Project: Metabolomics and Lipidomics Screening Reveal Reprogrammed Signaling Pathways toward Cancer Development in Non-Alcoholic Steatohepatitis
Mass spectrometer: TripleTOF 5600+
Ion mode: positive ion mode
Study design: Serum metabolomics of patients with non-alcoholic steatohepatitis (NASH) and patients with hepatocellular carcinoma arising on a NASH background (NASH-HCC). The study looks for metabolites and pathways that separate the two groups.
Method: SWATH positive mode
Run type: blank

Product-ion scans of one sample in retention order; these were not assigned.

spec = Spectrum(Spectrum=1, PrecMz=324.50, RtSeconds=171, ms2=[(197.9274, 1000), (112.8953, 710), (173.1522, 636), (305.2157, 620), (199.1693, 592), (307.2449, 563), (250.9962, 561), (287.1913, 507), (309.1756, 472), (317.1101, 458), (281.2354, 451), (303.2108, 447), (111.1164, 432), (114.8934, 427), (269.2133, 421), (59.0589, 413), (315.2366, 402), (207.0325, 401), (279.2222, 376), (293.8658, 369), (262.7534, 367), (221.0918, 366)])

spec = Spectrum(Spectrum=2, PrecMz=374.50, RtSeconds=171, ms2=[(355.0717, 1000), (371.1034, 834), (267.0011, 782), (356.0733, 567), (372.1045, 460), (357.0710, 446), (73.0468, 329), (268.0001, 303), (149.0248, 303), (268.9957, 191), (281.0516, 164), (358.0671, 120), (250.9706, 88), (285.0139, 82), (269.9945, 75), (129.0554, 59), (199.9254, 56), (351.9310, 54), (265.0215, 53), (147.0652, 52), (241.1851, 50), (341.1004, 47)])

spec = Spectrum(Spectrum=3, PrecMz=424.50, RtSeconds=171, ms2=[(295.1040, 1000), (221.0851, 810), (207.0326, 586), (341.0147, 529), (149.0238, 411), (222.0885, 339), (147.0649, 301), (281.0540, 297), (112.8965, 286), (297.0979, 268), (369.1324, 265), (385.1512, 236), (223.0729, 201), (409.3668, 185), (402.1902, 183), (342.0195, 177), (185.1184, 174), (296.1018, 171), (208.0326, 158), (114.8934, 152), (386.1584, 152), (225.0451, 138)])

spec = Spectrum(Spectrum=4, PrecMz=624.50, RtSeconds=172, ms2=[(610.1868, 1000), (611.1868, 784), (612.1785, 642), (355.0745, 574), (356.0746, 211), (613.1943, 179), (221.0844, 154), (357.0706, 134), (281.0508, 112), (266.9988, 96), (609.2932, 89), (400.9817, 79), (295.1055, 77), (114.8929, 64), (371.1092, 58), (370.1202, 55), (147.0649, 55), (112.8940, 54), (607.2117, 53), (336.6967, 45), (222.0866, 45), (614.1670, 44)])

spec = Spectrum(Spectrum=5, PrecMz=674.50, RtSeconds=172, ms2=[(429.0926, 1000), (430.0905, 465), (431.0904, 355), (221.0876, 283), (355.0716, 265), (336.6915, 264), (295.1091, 189), (112.8952, 178), (369.1282, 160), (341.0190, 155), (624.4949, 151), (357.0672, 129), (343.0164, 126), (484.5604, 116), (342.0205, 112), (433.0914, 110), (415.0390, 107), (262.7592, 98), (663.4437, 97), (114.8912, 94), (544.5181, 88), (322.7159, 82)])

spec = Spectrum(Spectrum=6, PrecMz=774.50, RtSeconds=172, ms2=[(758.2178, 1000), (759.2216, 682), (760.2167, 538), (762.2251, 462), (761.2115, 363), (708.3325, 250), (112.8950, 201), (636.4131, 199), (503.1034, 177), (281.0525, 176), (768.6127, 116), (341.0172, 116), (338.6880, 115), (710.3034, 111), (297.1148, 109), (355.0864, 89), (429.0872, 86), (731.9008, 85), (640.4113, 79), (634.4515, 79), (612.4202, 78), (579.5317, 75)])

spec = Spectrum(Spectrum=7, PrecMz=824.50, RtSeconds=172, ms2=[(112.8960, 1000), (468.5715, 629), (560.5453, 526), (807.3019, 505), (666.4081, 459), (114.8900, 431), (336.7009, 408), (355.0743, 380), (786.7805, 374), (708.3964, 355), (686.3484, 352), (638.4349, 337), (520.2141, 304), (469.1090, 289), (816.2509, 254), (281.0453, 225), (624.6043, 222), (534.5392, 206), (334.7136, 163), (264.7485, 145), (260.7652, 144), (768.3033, 123)])

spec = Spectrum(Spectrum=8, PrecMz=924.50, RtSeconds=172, ms2=[(922.0186, 1000), (486.5458, 270), (689.4239, 232), (906.2747, 221), (112.8973, 219), (708.3677, 209), (710.3548, 182), (712.3593, 182), (114.8945, 174), (636.4262, 147), (908.2365, 147), (819.3122, 139), (786.2854, 137), (777.3976, 123), (638.4099, 123), (921.9570, 120), (905.2214, 117), (632.4102, 111), (618.4545, 110), (770.2815, 108), (334.6952, 108), (910.2806, 88)])

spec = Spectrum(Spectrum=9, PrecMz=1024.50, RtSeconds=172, ms2=[(1004.0988, 1000), (1006.1046, 771), (1008.0677, 688), (932.1801, 492), (1010.0894, 430), (1008.1691, 398), (784.2907, 351), (112.8930, 288), (706.3656, 286), (1014.0756, 285), (1010.0378, 285), (1006.5834, 284), (989.2467, 282), (1002.0790, 256), (1005.7592, 227), (936.1340, 219), (934.1431, 219), (872.2064, 212), (870.2138, 211), (1021.6272, 172), (1019.6600, 172), (1017.6406, 171)])

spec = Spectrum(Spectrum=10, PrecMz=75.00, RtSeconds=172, ms2=[(59.0546, 1000), (60.0429, 749), (61.0306, 226), (69.0436, 175), (55.0546, 123), (53.0016, 98), (53.0379, 96), (67.0555, 89), (58.8702, 68), (70.0648, 39), (65.0381, 38), (50.0157, 31), (73.0609, 29), (72.0421, 29), (71.0535, 28), (72.0812, 23), (62.0523, 21), (51.0230, 19), (63.9982, 16), (56.9625, 15), (59.8622, 14), (70.0463, 11)])

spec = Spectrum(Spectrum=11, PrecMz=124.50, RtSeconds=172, ms2=[(118.0869, 1000), (59.0491, 815), (58.0665, 622), (65.0396, 621), (91.0559, 500), (77.0391, 454), (73.0652, 439), (79.0541, 395), (55.0544, 359), (81.0685, 334), (67.0558, 307), (69.0692, 272), (93.0600, 235), (121.0303, 211), (60.0458, 198), (109.0115, 195), (119.0863, 195), (95.0848, 187), (114.0903, 185), (59.0718, 173), (92.0570, 172), (51.0233, 167)])

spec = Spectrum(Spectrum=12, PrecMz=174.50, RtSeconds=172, ms2=[(135.0419, 1000), (149.0238, 842), (118.0858, 594), (163.1212, 461), (91.0524, 440), (135.1087, 426), (163.0395, 421), (77.0374, 409), (81.0697, 377), (119.0861, 343), (93.0682, 341), (55.0530, 333), (153.1249, 329), (123.0808, 324), (161.0977, 324), (115.0506, 308), (79.0524, 306), (141.9579, 303), (69.0694, 302), (128.0605, 295), (107.0481, 285), (170.0937, 284)])

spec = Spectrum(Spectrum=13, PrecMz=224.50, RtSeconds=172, ms2=[(205.1596, 1000), (149.0232, 515), (220.1815, 281), (219.1741, 255), (111.1167, 235), (159.0643, 219), (177.1266, 210), (69.0690, 185), (129.0678, 168), (206.1618, 156), (214.0912, 141), (217.1076, 128), (135.1140, 127), (57.0692, 116), (95.0856, 115), (121.0979, 111), (93.0692, 109), (145.0991, 108), (121.0283, 106), (119.0842, 105), (133.0995, 95), (177.0546, 95)])

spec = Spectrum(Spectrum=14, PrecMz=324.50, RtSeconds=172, ms2=[(197.9291, 1000), (112.8963, 768), (291.1302, 653), (307.2565, 605), (199.1714, 463), (59.0607, 461), (251.0017, 425), (249.1614, 423), (174.9895, 408), (303.1874, 402), (195.1192, 401), (317.1077, 394), (183.1012, 390), (95.0850, 349), (213.9081, 339), (295.2084, 331), (295.1235, 329), (98.9863, 316), (309.2395, 305), (264.7604, 298), (257.2507, 294), (191.1410, 291)])

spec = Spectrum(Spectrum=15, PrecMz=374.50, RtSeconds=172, ms2=[(355.0724, 1000), (267.0005, 875), (356.0721, 454), (371.1052, 430), (357.0710, 383), (268.0025, 331), (73.0469, 305), (149.0244, 264), (268.9961, 252), (281.0503, 189), (372.1046, 188), (250.9643, 140), (358.0689, 97), (265.0211, 83), (285.0115, 73), (199.9256, 59), (147.0670, 53), (269.9916, 52), (282.0521, 51), (252.9630, 50), (167.0356, 50), (74.0468, 47)])

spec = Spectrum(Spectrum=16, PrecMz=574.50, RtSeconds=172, ms2=[(262.7625, 1000), (221.0858, 801), (370.1308, 753), (355.0737, 736), (564.0896, 731), (534.1921, 677), (338.6830, 658), (560.2811, 611), (369.1225, 560), (552.2099, 531), (264.7577, 527), (334.6885, 474), (112.8961, 468), (296.1051, 389), (357.0602, 366), (336.6877, 329), (560.2043, 306), (540.5247, 300), (272.7964, 267), (222.0943, 266), (420.6569, 265), (402.1361, 259)])

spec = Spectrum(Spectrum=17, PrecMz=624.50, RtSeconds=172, ms2=[(610.1858, 1000), (611.1930, 483), (355.0708, 432), (612.1823, 402), (613.1810, 228), (356.0798, 166), (357.0685, 124), (221.0872, 121), (609.2900, 108), (281.0527, 92), (267.0030, 82), (614.1827, 74), (260.7603, 70), (371.1066, 60), (400.9961, 56), (372.1128, 48), (334.6998, 45), (262.7635, 45), (297.1126, 40), (112.8986, 38), (338.7029, 38), (295.1093, 37)])

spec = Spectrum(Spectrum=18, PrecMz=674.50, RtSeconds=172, ms2=[(429.0855, 1000), (341.0145, 500), (355.0746, 448), (221.0839, 354), (112.8954, 289), (336.6905, 242), (410.6887, 239), (430.0839, 233), (260.7623, 233), (372.6526, 230), (369.1176, 227), (431.0891, 191), (223.0770, 187), (472.5638, 186), (342.0156, 172), (468.5747, 170), (338.6902, 169), (663.4583, 169), (343.0119, 146), (432.0831, 136), (656.4778, 134), (356.0775, 124)])

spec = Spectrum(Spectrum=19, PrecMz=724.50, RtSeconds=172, ms2=[(112.8952, 1000), (114.8912, 763), (338.6785, 595), (336.6905, 472), (264.7531, 449), (262.7563, 447), (260.7603, 393), (710.3486, 343), (701.7251, 340), (451.3627, 273), (372.6607, 218), (706.4468, 171), (638.4527, 162), (496.5907, 143), (334.6929, 118), (122.9237, 107), (708.3438, 86), (707.1414, 85), (560.5085, 76), (365.7103, 61), (320.7117, 58), (163.1444, 41)])

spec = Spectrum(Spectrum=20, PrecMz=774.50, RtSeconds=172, ms2=[(758.2169, 1000), (760.2209, 611), (759.2203, 562), (761.2245, 202), (706.3718, 202), (112.8958, 159), (762.2292, 150), (336.6953, 144), (548.4932, 127), (763.2111, 126), (760.4162, 100), (260.7633, 78), (612.4656, 75), (608.4528, 74), (338.6848, 73), (530.5435, 70), (503.1071, 68), (734.4208, 65), (718.3735, 65), (264.7613, 64), (698.3845, 64), (696.3854, 64)])

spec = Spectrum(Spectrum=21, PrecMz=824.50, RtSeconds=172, ms2=[(355.0671, 1000), (336.7005, 745), (112.8983, 658), (356.0696, 603), (114.8935, 588), (281.0538, 562), (357.0788, 531), (562.5160, 503), (429.0829, 403), (802.4778, 398), (658.4187, 360), (575.6522, 337), (561.2744, 333), (528.5221, 323), (818.1766, 301), (810.2941, 300), (417.0439, 287), (322.7162, 284), (710.3526, 283), (672.4409, 273), (222.0873, 261), (571.6237, 252)])

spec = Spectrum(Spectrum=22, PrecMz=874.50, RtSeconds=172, ms2=[(670.4789, 1000), (112.8958, 787), (114.8930, 737), (697.4252, 559), (484.5507, 465), (685.4197, 458), (674.4163, 367), (615.4821, 347), (614.4454, 347), (592.5679, 340), (666.4918, 272), (606.5488, 258), (594.5670, 256), (562.4829, 249), (560.4818, 248), (870.7472, 206), (734.3672, 189), (700.5583, 185), (486.5458, 154), (482.5604, 154), (262.7440, 113), (784.3738, 98)])

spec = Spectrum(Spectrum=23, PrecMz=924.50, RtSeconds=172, ms2=[(922.0029, 1000), (694.3500, 164), (780.2933, 134), (112.8967, 125), (710.3334, 110), (907.2567, 94), (632.4078, 86), (696.3854, 73), (689.4261, 72), (570.5268, 66), (922.9801, 63), (908.2729, 62), (906.2712, 62), (638.4183, 61), (784.2907, 58), (786.2972, 58), (708.3438, 55), (706.3905, 55), (704.4025, 55), (634.4231, 52), (556.5034, 49), (114.8933, 48)])

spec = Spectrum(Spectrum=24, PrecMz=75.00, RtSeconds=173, ms2=[(59.0567, 1000), (60.0442, 754), (69.0440, 188), (61.0374, 105), (53.0022, 88), (65.0383, 68), (55.0549, 62), (57.0314, 38), (51.0224, 32), (50.0129, 28), (58.8777, 27), (53.0386, 24), (70.0345, 23), (59.8633, 22), (70.0656, 21), (67.0536, 21), (58.0631, 17), (73.0620, 17), (72.0443, 17), (60.0663, 14), (68.0479, 14), (63.0274, 13)])

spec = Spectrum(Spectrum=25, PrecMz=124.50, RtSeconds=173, ms2=[(59.0494, 1000), (91.0535, 744), (65.0388, 727), (118.0844, 719), (55.0545, 575), (60.0444, 496), (81.0699, 426), (109.0111, 393), (77.0393, 388), (73.0655, 385), (121.0275, 376), (58.0669, 330), (69.0689, 305), (79.0538, 304), (93.0682, 293), (108.0797, 282), (67.0544, 281), (109.0748, 258), (59.0727, 251), (107.0756, 235), (61.0289, 222), (106.0637, 208)])

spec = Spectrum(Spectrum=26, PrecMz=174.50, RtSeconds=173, ms2=[(149.0220, 1000), (135.0417, 806), (118.0844, 444), (91.0527, 347), (77.0372, 346), (128.0613, 311), (69.0684, 298), (117.0637, 297), (135.1063, 293), (163.0379, 287), (55.0537, 283), (93.0682, 257), (79.0514, 244), (159.0736, 242), (133.1005, 232), (170.0977, 227), (156.0866, 224), (163.1118, 222), (107.0485, 218), (65.0366, 214), (109.0986, 211), (139.1110, 210)])

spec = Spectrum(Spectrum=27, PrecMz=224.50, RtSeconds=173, ms2=[(205.1573, 1000), (149.0230, 555), (220.1826, 500), (219.1716, 379), (129.0675, 207), (206.1603, 182), (207.1747, 165), (159.0663, 156), (177.1274, 149), (69.0687, 139), (209.1507, 138), (215.1117, 136), (121.0290, 136), (141.0000, 136), (207.0328, 134), (91.0518, 130), (157.0985, 117), (153.0705, 115), (203.1386, 113), (145.1028, 112), (161.1291, 110), (93.0685, 108)])

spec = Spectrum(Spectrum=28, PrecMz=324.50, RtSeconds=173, ms2=[(197.9280, 1000), (112.8975, 754), (199.1723, 739), (293.1800, 616), (59.0593, 596), (98.9858, 575), (197.1405, 555), (283.2038, 550), (111.1188, 521), (185.1119, 515), (157.1201, 515), (174.9918, 501), (287.2115, 499), (273.2584, 486), (295.2677, 449), (281.0483, 442), (272.8920, 432), (297.2781, 426), (205.1614, 425), (96.9533, 423), (195.0808, 411), (275.1761, 410)])

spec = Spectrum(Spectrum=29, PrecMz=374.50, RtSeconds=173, ms2=[(355.0719, 1000), (266.9999, 664), (371.1027, 571), (356.0735, 438), (357.0695, 290), (372.1022, 237), (73.0468, 204), (149.0242, 190), (268.0010, 151), (268.9972, 148), (281.0504, 123), (250.9683, 80), (285.0110, 79), (358.0678, 59), (207.0320, 34), (359.0626, 31), (341.0945, 31), (265.0176, 30), (353.3199, 29), (269.9949, 27), (199.9273, 27), (129.0536, 27)])

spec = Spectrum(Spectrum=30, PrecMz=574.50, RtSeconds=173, ms2=[(370.1204, 1000), (112.8952, 998), (221.0865, 861), (552.2103, 746), (565.5248, 713), (371.1118, 694), (295.1058, 684), (222.0900, 565), (372.6608, 540), (271.2875, 523), (114.8936, 514), (284.3025, 469), (551.2217, 466), (223.0812, 448), (340.6782, 443), (281.0525, 437), (262.7585, 389), (561.4415, 376), (549.5982, 372), (508.5899, 358), (260.7600, 353), (285.2944, 335)])

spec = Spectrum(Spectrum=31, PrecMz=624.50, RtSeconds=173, ms2=[(610.1819, 1000), (611.1835, 717), (355.0670, 675), (612.1841, 348), (356.0707, 210), (357.0670, 120), (614.1996, 114), (281.0490, 109), (221.0800, 99), (613.1886, 99), (266.9973, 97), (401.9843, 80), (112.8952, 76), (295.1046, 74), (358.0690, 68), (400.9839, 59), (609.4353, 55), (336.6997, 52), (615.1677, 51), (338.6882, 49), (417.0323, 45), (608.5469, 44)])

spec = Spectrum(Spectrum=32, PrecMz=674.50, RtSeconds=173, ms2=[(429.0890, 1000), (430.0884, 704), (355.0724, 676), (221.0863, 590), (112.8949, 442), (341.0204, 385), (560.4848, 336), (522.5050, 324), (604.5223, 323), (260.7578, 320), (342.0263, 314), (546.5102, 307), (336.6866, 295), (653.1340, 288), (431.0755, 273), (320.7000, 269), (334.6870, 259), (269.2113, 233), (496.5929, 231), (114.8904, 213), (415.0381, 211), (338.6857, 191)])

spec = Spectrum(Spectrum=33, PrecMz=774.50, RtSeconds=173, ms2=[(758.2249, 1000), (760.2150, 856), (759.2198, 819), (281.0552, 309), (282.0674, 276), (761.2534, 253), (114.8934, 191), (415.0325, 187), (484.5388, 174), (504.0988, 148), (762.2123, 145), (112.8924, 140), (676.4053, 136), (430.0940, 136), (504.1343, 133), (632.4217, 132), (260.7606, 128), (560.4915, 124), (505.1178, 118), (221.0875, 117), (763.3864, 109), (744.3552, 107)])

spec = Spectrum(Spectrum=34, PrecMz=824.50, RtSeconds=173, ms2=[(112.8948, 1000), (334.6890, 614), (710.3426, 563), (221.0847, 528), (738.3295, 383), (357.0707, 366), (114.8934, 342), (336.6800, 293), (745.4113, 288), (264.7576, 286), (733.3531, 286), (624.4382, 264), (598.4437, 258), (281.0580, 236), (429.1077, 220), (813.8636, 201), (336.7033, 194), (682.3687, 184), (267.0027, 174), (260.7628, 171), (116.8908, 153), (355.0693, 133)])

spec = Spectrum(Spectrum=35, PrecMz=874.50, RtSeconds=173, ms2=[(112.8953, 1000), (114.8937, 498), (488.5601, 473), (634.4121, 449), (632.4288, 448), (562.4711, 447), (486.5762, 364), (468.5570, 309), (338.6980, 304), (613.4863, 292), (558.4886, 251), (622.4740, 235), (484.5577, 208), (336.6825, 197), (676.3943, 184), (638.4346, 179), (334.6960, 174), (578.5187, 170), (122.9227, 158), (470.5765, 153), (767.4538, 131), (712.3446, 126)])

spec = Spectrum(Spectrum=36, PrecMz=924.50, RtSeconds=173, ms2=[(922.0094, 1000), (908.2526, 213), (786.2910, 166), (784.2732, 148), (112.8940, 145), (694.4113, 139), (844.2877, 137), (708.3419, 134), (906.2824, 133), (782.2768, 132), (750.3320, 129), (714.3249, 126), (840.2281, 119), (710.3597, 118), (636.4200, 112), (909.3254, 107), (114.8922, 105), (770.3086, 98), (907.8828, 89), (907.2756, 80), (696.3851, 78), (885.2341, 70)])

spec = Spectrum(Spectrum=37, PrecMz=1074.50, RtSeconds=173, ms2=[(114.8936, 1000), (694.4059, 978), (1047.0892, 900), (112.8937, 647), (1068.3477, 459), (1058.2972, 302), (1005.6377, 294), (925.2632, 282), (676.4016, 241), (560.4949, 220), (295.1270, 159), (139.9145, 110)])

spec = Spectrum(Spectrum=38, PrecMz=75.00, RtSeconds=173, ms2=[(59.0556, 1000), (60.0444, 743), (69.0450, 179), (53.0016, 143), (61.0290, 105), (53.0380, 100), (65.0387, 52), (55.0535, 45), (51.0222, 44), (67.0539, 43), (73.0650, 38), (58.8670, 34), (61.0437, 30), (70.0445, 30), (60.9834, 26), (57.0350, 25), (56.0469, 21), (58.0345, 19), (72.0390, 19), (59.3820, 19), (60.0201, 19), (58.0650, 17)])

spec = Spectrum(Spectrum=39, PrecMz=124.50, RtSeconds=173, ms2=[(59.0494, 1000), (118.0844, 928), (73.0648, 761), (65.0380, 653), (91.0544, 552), (58.0652, 506), (77.0378, 500), (79.0543, 494), (81.0706, 462), (55.0541, 400), (121.0290, 392), (69.0701, 304), (67.0548, 303), (60.0441, 299), (93.0683, 243), (95.0847, 234), (108.0785, 229), (59.0708, 212), (105.0691, 176), (120.0836, 175), (109.0097, 167), (107.0865, 165)])

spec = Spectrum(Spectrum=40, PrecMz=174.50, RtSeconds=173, ms2=[(135.0434, 1000), (149.0222, 775), (118.0836, 487), (163.0387, 413), (171.1424, 405), (69.0685, 384), (107.0841, 341), (59.0492, 330), (73.0642, 325), (77.0378, 323), (93.0645, 318), (107.0473, 288), (84.9573, 283), (95.0839, 281), (81.0682, 273), (135.1083, 266), (91.0527, 247), (55.0530, 241), (129.0657, 237), (157.0948, 229), (117.0684, 226), (161.0977, 221)])

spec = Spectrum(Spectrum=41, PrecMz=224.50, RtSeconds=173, ms2=[(205.1604, 1000), (149.0228, 896), (111.1161, 419), (220.1819, 360), (145.1004, 335), (219.1791, 332), (91.0545, 299), (129.0696, 297), (159.0650, 287), (77.0390, 264), (203.1431, 261), (69.0696, 259), (109.1005, 244), (93.0702, 244), (55.0547, 220), (57.0700, 219), (121.0308, 218), (161.1002, 208), (128.0650, 207), (105.0702, 198), (121.1003, 193), (133.1026, 185)])

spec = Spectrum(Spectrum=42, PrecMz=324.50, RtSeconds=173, ms2=[(197.9291, 1000), (59.0587, 618), (98.9828, 612), (57.0696, 418), (112.8944, 372), (95.0861, 290), (81.0663, 286), (96.9492, 282), (165.0711, 270), (147.1152, 270), (127.0731, 260), (69.0708, 256), (125.1335, 235), (207.0366, 228), (183.1095, 227), (321.9039, 226), (174.9906, 224), (296.1566, 217), (114.8895, 204), (111.1155, 202), (243.1103, 197), (131.0854, 193)])

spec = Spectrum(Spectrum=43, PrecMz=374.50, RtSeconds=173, ms2=[(355.0686, 1000), (266.9976, 677), (371.0985, 570), (357.0667, 308), (356.0681, 259), (372.0980, 244), (73.0458, 211), (268.9930, 201), (267.9975, 198), (149.0224, 163), (281.0498, 134), (250.9681, 113), (358.0663, 71), (285.0070, 58), (265.0190, 47), (199.9235, 39), (147.0648, 36), (167.0324, 35), (359.0642, 33), (269.9980, 30), (129.0535, 30), (251.9704, 29)])

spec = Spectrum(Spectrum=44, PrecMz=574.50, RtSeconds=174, ms2=[(112.8956, 1000), (114.8916, 490), (221.0872, 439), (222.0864, 386), (223.0779, 332), (264.7581, 261), (551.2331, 230), (163.0792, 189), (369.1238, 188), (340.6982, 181), (147.0652, 179), (562.5162, 174), (148.0656, 135), (300.0923, 127), (260.7560, 119), (259.1507, 118), (557.1130, 115), (208.0325, 106), (430.6975, 102), (370.1121, 94), (357.0680, 92), (338.6835, 90)])

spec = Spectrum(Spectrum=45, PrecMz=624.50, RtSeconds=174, ms2=[(610.1826, 1000), (611.1786, 546), (612.1828, 486), (355.0676, 460), (356.0711, 153), (221.0826, 135), (613.1842, 124), (281.0486, 121), (357.0684, 121), (614.1731, 76), (266.9970, 73), (400.9793, 58), (489.0388, 58), (112.8951, 56), (609.2743, 52), (605.6329, 52), (416.0375, 51), (336.6963, 51), (371.1217, 51), (147.0616, 49), (295.1042, 43), (358.0685, 42)])

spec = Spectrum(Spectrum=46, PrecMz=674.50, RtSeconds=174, ms2=[(429.0862, 1000), (355.0717, 713), (341.0196, 466), (430.0891, 385), (431.0791, 292), (342.0115, 260), (112.8924, 228), (334.6784, 215), (470.5712, 209), (221.0797, 199), (281.0557, 197), (338.6967, 177), (114.8936, 175), (374.6601, 171), (644.4846, 169), (357.0603, 168), (356.0777, 154), (672.3929, 153), (636.4128, 148), (544.5245, 137), (484.5664, 130), (295.1066, 128)])

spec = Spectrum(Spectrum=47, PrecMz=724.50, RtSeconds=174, ms2=[(712.3622, 1000), (112.8943, 758), (484.5526, 605), (336.6945, 543), (262.7546, 481), (490.6538, 435), (713.3573, 420), (338.6911, 402), (264.7577, 385), (721.6512, 317), (710.3574, 314), (506.5376, 265), (114.8933, 254), (560.4734, 234), (371.1154, 227), (340.6854, 219), (707.1373, 209), (658.4402, 202), (281.0523, 198), (632.4501, 198), (266.7491, 193), (260.7718, 192)])

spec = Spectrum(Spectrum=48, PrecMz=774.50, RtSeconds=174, ms2=[(758.2393, 1000), (759.2278, 662), (760.2119, 596), (281.0575, 461), (505.1044, 330), (761.2350, 297), (429.1012, 213), (112.8967, 209), (336.6943, 198), (503.1080, 175), (415.0428, 160), (342.0237, 144), (338.7015, 144), (262.7609, 143), (260.7651, 119), (765.5613, 108), (562.5061, 92), (343.0117, 90), (472.5792, 85), (114.8958, 84), (762.2006, 81), (759.4270, 81)])

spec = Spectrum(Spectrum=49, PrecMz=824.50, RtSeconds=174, ms2=[(112.8957, 1000), (356.0733, 706), (114.8922, 542), (355.0672, 525), (670.3632, 434), (622.4669, 369), (524.5165, 339), (373.1068, 286), (358.0668, 280), (341.0320, 273), (520.5102, 253), (488.5383, 245), (398.6515, 221), (805.3926, 210), (334.7005, 203), (694.3815, 195), (624.6393, 185), (262.7632, 180), (470.5734, 160), (448.6661, 157), (429.0870, 153), (357.0680, 140)])

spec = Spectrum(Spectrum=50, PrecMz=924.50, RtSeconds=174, ms2=[(922.0167, 1000), (692.3602, 352), (710.3540, 334), (708.3445, 310), (112.8942, 253), (907.2319, 199), (634.4229, 168), (468.5597, 145), (636.4316, 126), (322.7178, 119), (338.6874, 115), (260.7688, 94), (336.6943, 91), (704.3588, 88), (922.0999, 76), (909.2834, 75), (262.7581, 74), (470.5489, 72), (714.3303, 66), (694.3706, 66), (638.4131, 63), (906.2520, 63)])

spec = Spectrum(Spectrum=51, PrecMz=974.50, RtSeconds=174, ms2=[(634.4113, 1000), (710.3633, 994), (542.5160, 971), (470.5715, 860), (338.6866, 686), (902.1896, 622), (768.2913, 574), (336.6902, 534), (962.3533, 514), (708.3596, 500), (840.2464, 480), (770.3125, 460), (334.7057, 455), (114.8950, 447), (696.4075, 437), (546.5102, 387), (938.1439, 381), (909.2578, 375), (503.1075, 372), (874.2802, 367), (488.5451, 366), (854.2330, 363)])

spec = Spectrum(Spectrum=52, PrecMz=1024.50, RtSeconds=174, ms2=[(1006.1057, 1000), (1008.0621, 696), (1004.0842, 694), (712.3387, 546), (692.3469, 498), (1010.0707, 451), (1012.0692, 401), (634.4263, 394), (860.1854, 367), (860.3014, 367), (780.2794, 350), (114.8966, 339), (1002.1296, 297), (562.4927, 297), (988.1404, 295), (976.1108, 293), (920.1924, 285), (869.2596, 277), (856.1929, 275), (802.3054, 266), (338.6801, 261), (708.3284, 250)])

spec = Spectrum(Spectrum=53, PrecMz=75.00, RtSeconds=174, ms2=[(59.0565, 1000), (60.0438, 788), (69.0444, 122), (73.0650, 65), (53.0025, 45), (59.8607, 43), (61.0384, 40), (55.0536, 40), (53.0389, 34), (65.0372, 34), (51.0213, 30), (67.0543, 28), (61.0293, 27), (72.0814, 25), (50.0180, 21), (60.9851, 18), (70.0643, 12), (63.9977, 12), (58.8795, 11), (56.0498, 11)])

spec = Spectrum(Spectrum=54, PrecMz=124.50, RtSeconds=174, ms2=[(118.0853, 1000), (59.0488, 961), (91.0522, 863), (58.0647, 642), (81.0693, 580), (65.0392, 520), (73.0645, 508), (55.0545, 475), (79.0545, 441), (77.0376, 438), (60.0447, 370), (107.0740, 366), (121.0291, 358), (93.0668, 355), (69.0689, 318), (55.0198, 313), (109.1001, 312), (95.0839, 253), (67.0540, 248), (83.0476, 192), (78.0415, 190), (72.0813, 184)])

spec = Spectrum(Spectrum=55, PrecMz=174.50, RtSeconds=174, ms2=[(135.0440, 1000), (149.0235, 526), (118.0871, 473), (163.0391, 441), (107.0470, 300), (128.0632, 259), (77.0372, 257), (91.0543, 228), (55.0537, 223), (121.0279, 201), (117.0637, 197), (115.0536, 196), (157.0885, 178), (119.0876, 178), (93.0668, 176), (141.0719, 175), (79.0551, 175), (161.0953, 173), (84.9589, 172), (129.0688, 161), (65.0398, 160), (133.1062, 152)])

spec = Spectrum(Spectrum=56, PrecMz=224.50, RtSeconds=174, ms2=[(205.1597, 1000), (149.0242, 583), (219.1751, 361), (220.1853, 285), (177.1316, 264), (129.0697, 203), (217.1950, 200), (206.1635, 175), (159.0649, 174), (207.0315, 136), (69.0692, 136), (207.1766, 134), (119.0868, 131), (133.1019, 128), (93.0715, 122), (203.1447, 102), (161.0967, 100), (145.1004, 99), (153.1286, 95), (165.0623, 92), (179.1079, 90), (137.0960, 90)])

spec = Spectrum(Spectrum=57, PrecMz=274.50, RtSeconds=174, ms2=[(149.0236, 1000), (150.0263, 252), (205.0856, 120), (271.1924, 46), (270.2834, 45), (235.2047, 43), (229.2162, 39), (57.0706, 39), (161.0973, 37), (259.2106, 29), (151.0277, 26), (183.1147, 26), (175.1145, 24), (252.1543, 23), (203.1103, 22), (189.1265, 22), (112.8957, 22), (255.2401, 21), (271.2807, 21), (233.1191, 20), (121.0292, 20), (209.1319, 19)])

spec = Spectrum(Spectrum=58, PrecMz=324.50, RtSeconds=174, ms2=[(197.9269, 1000), (98.9841, 535), (112.8945, 492), (199.1696, 485), (59.0594, 455), (114.8905, 450), (321.9022, 423), (193.1071, 388), (311.3300, 376), (282.0502, 360), (195.1589, 357), (121.0676, 343), (174.9901, 340), (299.0976, 332), (155.0974, 320), (97.0985, 317), (159.0708, 312), (107.0792, 290), (281.2372, 286), (111.1160, 283), (143.0881, 282), (303.1364, 281)])

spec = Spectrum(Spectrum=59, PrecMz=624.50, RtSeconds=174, ms2=[(355.0682, 1000), (610.1776, 958), (611.1857, 753), (612.1856, 575), (356.0685, 370), (613.1746, 344), (221.0826, 314), (281.0509, 224), (357.0610, 200), (266.9977, 192), (400.9854, 152), (415.0233, 151), (609.2875, 130), (614.1741, 107), (222.0866, 100), (112.8942, 92), (223.0828, 92), (262.7605, 90), (610.2738, 90), (401.9714, 87), (608.2647, 80), (416.0287, 77)])

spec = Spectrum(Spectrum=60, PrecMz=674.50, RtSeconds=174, ms2=[(429.0952, 1000), (341.0194, 927), (430.0970, 761), (431.0791, 519), (355.0764, 508), (336.6909, 389), (262.7578, 375), (221.0833, 345), (356.0741, 344), (342.0214, 321), (343.0292, 320), (486.5613, 318), (112.8977, 308), (225.0473, 260), (372.6622, 260), (369.1246, 257), (260.7671, 249), (295.1143, 248), (281.0486, 242), (371.1156, 221), (644.4618, 194), (334.6968, 194)])

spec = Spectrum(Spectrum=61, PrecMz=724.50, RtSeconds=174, ms2=[(705.1393, 1000), (262.7598, 400), (494.6006, 385), (676.3934, 340), (338.6881, 320), (683.5204, 302), (672.4371, 299), (638.4026, 292), (632.4148, 290), (260.7662, 279), (334.6931, 264), (112.8969, 263), (701.2499, 229), (654.2181, 221), (488.5448, 191), (371.0978, 167), (336.6982, 160), (620.4322, 144), (598.4612, 141), (594.5222, 141), (487.5807, 127), (484.5604, 127)])

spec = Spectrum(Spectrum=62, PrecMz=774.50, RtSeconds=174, ms2=[(758.2158, 1000), (760.2130, 484), (759.2093, 340), (761.2228, 339), (503.1048, 232), (634.4159, 227), (112.8971, 214), (429.0680, 200), (334.6931, 166), (336.6899, 154), (281.0558, 152), (341.0187, 143), (763.2188, 142), (646.5932, 131), (638.4812, 130), (262.7510, 125), (562.5083, 122), (752.3992, 106), (704.3649, 103), (299.0537, 89), (430.0737, 80), (221.0867, 77)])

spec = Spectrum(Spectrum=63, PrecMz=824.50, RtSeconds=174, ms2=[(804.3430, 1000), (112.8947, 850), (337.3129, 771), (484.5618, 719), (355.0648, 662), (114.8919, 605), (638.4312, 589), (618.3936, 580), (636.4212, 534), (818.2451, 534), (819.1746, 534), (794.3130, 526), (634.4479, 470), (629.5909, 468), (628.6274, 468), (542.5163, 435), (816.2305, 400), (810.4950, 398), (808.6305, 398), (789.6271, 393), (731.3201, 378), (730.6633, 378)])
